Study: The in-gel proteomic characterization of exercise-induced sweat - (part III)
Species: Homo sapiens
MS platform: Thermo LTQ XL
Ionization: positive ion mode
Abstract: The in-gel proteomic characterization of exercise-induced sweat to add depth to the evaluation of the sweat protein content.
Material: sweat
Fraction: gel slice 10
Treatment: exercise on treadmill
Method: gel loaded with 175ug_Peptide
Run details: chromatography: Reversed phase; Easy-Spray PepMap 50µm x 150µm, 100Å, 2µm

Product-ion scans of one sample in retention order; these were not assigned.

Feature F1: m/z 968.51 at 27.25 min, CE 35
565.55 : 116
634.28 : 145
654.52 : 127
764.44 : 136
782.45 : 667
822.47 : 169
835.67 : 92
853.54 : 999
905.19 : 95
924.00 : 113
931.84 : 241
948.17 : 149
949.59 : 397
950.70 : 539

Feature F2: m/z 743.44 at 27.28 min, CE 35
254.92 : 187
272.19 : 139
320.17 : 120
337.16 : 75
436.15 : 190
454.24 : 104
628.90 : 129
699.43 : 413
706.90 : 134
707.84 : 95
713.50 : 151
724.36 : 140
725.45 : 999
726.57 : 99

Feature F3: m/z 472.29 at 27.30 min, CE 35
158.03 : 83
175.14 : 156
212.16 : 102
254.24 : 119
255.21 : 873
272.21 : 335
425.97 : 178
427.05 : 101
427.81 : 88
436.05 : 138
442.29 : 180
451.96 : 82
453.34 : 93
454.26 : 999

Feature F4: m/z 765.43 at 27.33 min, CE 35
259.93 : 140
373.25 : 132
393.18 : 195
471.09 : 124
506.41 : 207
520.23 : 172
619.18 : 149
650.89 : 447
651.84 : 113
728.68 : 243
730.46 : 113
744.97 : 135
746.36 : 270
747.33 : 999

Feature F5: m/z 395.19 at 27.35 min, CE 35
195.03 : 703
201.10 : 96
298.14 : 334
300.96 : 78
306.16 : 79
324.19 : 168
349.16 : 74
350.86 : 135
364.03 : 110
367.18 : 732
376.27 : 125
377.02 : 999
377.99 : 219
394.80 : 102

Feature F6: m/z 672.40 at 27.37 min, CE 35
255.08 : 241
522.84 : 98
536.09 : 114
557.39 : 131
558.03 : 229
627.58 : 98
628.40 : 754
634.15 : 124
636.02 : 360
642.73 : 105
651.96 : 290
653.24 : 100
654.08 : 999
655.06 : 504

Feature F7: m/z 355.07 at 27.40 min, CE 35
266.99 : 999
284.91 : 163
311.15 : 85
336.43 : 82
337.03 : 292
338.08 : 58
339.02 : 45

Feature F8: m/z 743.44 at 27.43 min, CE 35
255.17 : 185
272.22 : 75
320.20 : 112
337.15 : 73
436.20 : 134
454.34 : 95
628.76 : 212
681.28 : 81
699.42 : 335
706.90 : 167
713.37 : 90
724.72 : 496
725.61 : 999
726.62 : 101

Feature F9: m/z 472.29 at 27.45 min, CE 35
175.14 : 128
212.13 : 112
254.58 : 191
255.19 : 738
272.15 : 310
393.20 : 111
425.92 : 251
427.04 : 113
436.05 : 155
442.33 : 146
451.96 : 121
453.28 : 130
454.05 : 999
455.11 : 431

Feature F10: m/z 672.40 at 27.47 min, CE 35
255.27 : 172
557.87 : 344
611.24 : 115
625.92 : 136
627.82 : 129
628.50 : 804
633.93 : 119
635.63 : 231
636.23 : 224
637.37 : 122
652.12 : 179
653.99 : 999
654.80 : 504
655.64 : 208

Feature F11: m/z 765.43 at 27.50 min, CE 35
373.21 : 161
393.46 : 121
492.44 : 107
506.42 : 169
520.13 : 142
619.18 : 126
650.85 : 411
719.08 : 166
728.88 : 369
730.17 : 170
744.94 : 268
746.20 : 231
747.06 : 999
748.10 : 277

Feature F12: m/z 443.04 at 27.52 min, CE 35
253.16 : 105
266.08 : 99
348.96 : 116
397.11 : 74
398.99 : 150
406.87 : 92
410.04 : 75
412.87 : 90
414.15 : 60
423.17 : 88
424.27 : 596
425.08 : 999
426.08 : 225
442.84 : 84
